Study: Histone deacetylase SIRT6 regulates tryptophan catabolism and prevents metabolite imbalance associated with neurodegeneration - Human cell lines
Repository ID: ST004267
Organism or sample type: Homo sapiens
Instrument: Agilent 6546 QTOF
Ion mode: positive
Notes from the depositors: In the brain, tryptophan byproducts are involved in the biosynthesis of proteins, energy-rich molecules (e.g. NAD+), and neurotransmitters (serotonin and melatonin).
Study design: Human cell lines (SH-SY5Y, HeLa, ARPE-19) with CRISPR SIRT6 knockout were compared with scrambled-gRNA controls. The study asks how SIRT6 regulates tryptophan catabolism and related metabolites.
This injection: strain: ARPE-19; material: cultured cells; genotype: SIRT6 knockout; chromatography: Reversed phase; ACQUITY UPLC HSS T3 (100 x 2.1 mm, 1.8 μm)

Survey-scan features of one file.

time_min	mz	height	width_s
4.17	117.091	4.3e4	6
4.17	173.057	3.4e4	5
4.17	279.133	2.0e4	13
4.17	306.111	1.9e4	6
4.17	268.152	1.8e4	8
4.19	265.079	2.8e4	6
4.19	249.126	2.6e4	9
4.19	127.050	2.1e4	6
4.21	292.102	1.2e5	8
4.21	170.081	1.1e5	8
4.21	115.039	9.7e4	6
4.21	578.302	8.0e4	8
4.21	538.210	6.7e4	8
4.21	740.354	6.3e4	8
4.21	454.154	5.9e4	8
4.21	176.074	5.0e4	6
4.21	549.201	3.8e4	8
4.21	285.278	2.6e4	440
4.21	133.049	2.2e4	6
4.21	274.092	2.1e4	8
4.21	155.031	2.1e4	9
4.21	177.013	1.6e4	6
4.21	560.192	1.6e4	8
4.23	246.127	8.4e4	8
4.25	281.113	3.0e4	8
4.29	196.096	1.0e5	8
4.29	553.206	5.2e4	11
4.29	417.245	5.1e4	8
4.29	564.197	2.4e4	13
4.29	255.131	1.7e4	10
4.31	59.049	9.6e4	8
4.31	194.117	4.3e4	15
4.31	225.120	3.6e4	8
4.31	301.125	2.5e4	8
4.31	354.077	2.0e4	9
4.33	135.101	8.7e4	8
4.33	152.128	6.5e4	8
4.33	173.057	5.7e4	8
4.33	117.091	5.7e4	8
4.35	509.005	5.0e4	168
4.35	201.073	3.6e4	6
4.35	166.159	2.6e4	11
4.35	291.069	2.2e4	6
4.35	269.087	1.6e4	8
4.35	244.154	1.6e4	8
4.37	285.051	1.9e4	6
4.40	100.112	2.3e4	8
4.40	332.093	2.2e4	23
4.42	211.105	2.6e4	8
4.44	101.059	3.5e4	8
4.44	229.154	1.7e4	9
4.46	274.164	5.8e4	8
4.48	231.170	1.2e5	9
4.54	187.094	3.9e4	6
4.54	322.137	3.8e4	8
4.54	300.155	2.4e4	9
4.58	208.133	9.7e4	6
4.63	304.150	1.6e4	9
4.67	203.139	1.0e5	8
4.67	269.110	2.2e4	9
4.69	146.060	2.4e4	8
4.71	243.134	4.9e4	8
4.73	172.956	3.1e4	159
4.73	283.126	2.9e4	8
4.73	187.057	2.5e4	8
4.73	165.075	1.9e4	10
4.75	234.079	1.3e5	8
4.75	436.228	3.4e4	10
4.75	300.191	2.2e4	16
4.77	169.083	1.9e4	6
4.81	218.138	3.3e4	8
4.86	302.196	4.1e4	6
4.86	254.117	2.9e4	8
4.88	264.126	4.7e4	8
4.88	146.027	2.7e4	8
4.92	606.919	1.3e5	162
4.92	332.181	5.6e4	9
4.94	254.136	4.6e4	9
4.94	115.039	4.1e4	9
4.94	155.031	2.2e4	8
4.96	247.128	8.2e4	8
5.02	239.236	3.1e4	466
5.04	203.139	1.8e4	9
5.06	140.143	8.8e4	6
5.08	366.165	3.3e4	8
5.13	143.039	1.8e4	158
5.13	174.022	1.8e4	8
5.15	146.117	5.7e4	10
5.15	186.058	4.1e4	16
5.17	578.923	3.3e4	175
5.19	122.096	4.8e4	8
5.19	301.976	3.0e4	169
5.19	312.132	2.5e4	15
5.21	304.150	2.2e4	9
5.21	102.091	1.8e4	14
5.23	256.175	1.1e5	6
5.23	277.104	7.2e4	6
5.23	234.079	3.5e4	10
5.25	141.958	3.5e4	179
5.29	453.342	9.6e4	6
5.29	348.248	2.6e4	9
5.29	250.171	2.4e4	8
5.29	491.298	2.1e4	6
5.29	228.189	1.8e4	6
5.29	136.112	1.8e4	11
5.34	135.101	5.7e4	6
5.34	203.139	4.6e4	8
5.34	163.013	4.0e4	6
5.38	607.921	2.5e4	162
5.38	115.075	2.5e4	8
5.42	229.154	9.3e4	11
5.42	146.027	2.2e4	9
5.44	57.069	3.4e4	175
5.46	247.128	4.0e4	8
5.46	320.123	3.0e4	9
5.48	182.985	4.4e4	179
5.48	402.708	2.4e4	9
5.50	321.987	5.0e4	157
5.52	231.180	1.7e4	19
5.57	297.083	1.6e4	9
5.59	280.960	3.9e4	158
5.59	503.755	1.8e4	10
5.61	365.586	4.1e4	18
5.61	730.165	2.6e4	18
5.61	305.133	1.8e4	8
5.63	125.986	2.5e4	179
5.63	752.147	1.7e4	15
5.65	146.117	9.6e4	8
5.67	184.985	1.6e4	212
5.69	169.047	4.9e4	8
5.69	129.054	3.6e4	10
5.69	127.039	3.4e4	13
5.69	104.070	2.0e4	269
5.71	102.091	2.2e4	8
5.73	301.473	9.6e4	159
5.73	82.026	2.1e4	157
5.75	275.109	8.5e4	8
5.77	257.247	3.8e4	459
5.79	61.039	6.9e4	155
5.79	183.099	6.6e4	9
5.79	202.086	4.7e4	6
5.79	143.106	2.4e4	8
5.82	309.663	1.3e5	8
5.82	304.150	5.5e4	9
5.82	264.093	1.9e4	8
5.82	618.319	1.8e4	8
5.84	203.139	7.3e4	8
5.84	130.159	6.2e4	8
5.84	213.073	1.6e4	8
5.88	253.118	7.4e4	8
5.88	136.061	5.4e4	157
5.88	415.175	3.7e4	8
5.88	243.170	3.1e4	8
5.88	320.078	2.3e4	8
5.92	229.118	2.0e4	8
5.92	267.268	1.9e4	261
5.92	293.991	1.7e4	157
5.94	313.121	5.7e4	6
5.94	285.105	2.3e4	9
5.98	158.962	2.4e4	158
6.00	804.408	5.8e4	8
6.00	200.035	3.2e4	9
6.00	150.058	2.0e4	13
6.02	178.053	3.4e4	9
6.02	483.207	2.1e4	9
6.05	494.666	6.1e4	9
6.05	229.154	4.1e4	30
6.05	505.657	2.4e4	10
6.05	226.053	2.0e4	6
6.05	988.325	1.9e4	9
6.07	401.250	7.7e4	6
6.09	73.532	7.3e4	175
6.09	217.154	5.5e4	8
6.09	280.128	3.4e4	8
6.09	359.142	3.4e4	6
6.09	472.156	3.1e4	8
6.11	274.157	7.8e4	6
6.11	173.078	2.0e4	68
6.13	345.144	1.2e5	8
6.13	377.883	7.0e4	6
6.15	244.154	8.1e4	6
6.17	559.187	4.9e4	9
6.17	102.091	3.8e4	8
6.17	570.178	2.8e4	9
6.19	294.144	9.4e4	8
6.19	263.142	6.5e4	6
6.19	357.087	5.8e4	8
6.21	136.112	5.1e4	10
6.23	601.333	1.1e5	24
6.23	550.486	2.4e4	6
6.23	550.286	2.2e4	6
6.23	550.686	2.1e4	6
6.23	83.060	1.7e4	132
6.25	301.170	4.4e4	19
6.25	223.414	1.7e4	6
6.28	334.139	2.6e4	6
6.30	205.563	2.7e4	5
6.30	181.083	2.3e4	8
6.32	144.174	4.2e4	8
6.32	156.042	1.7e4	34
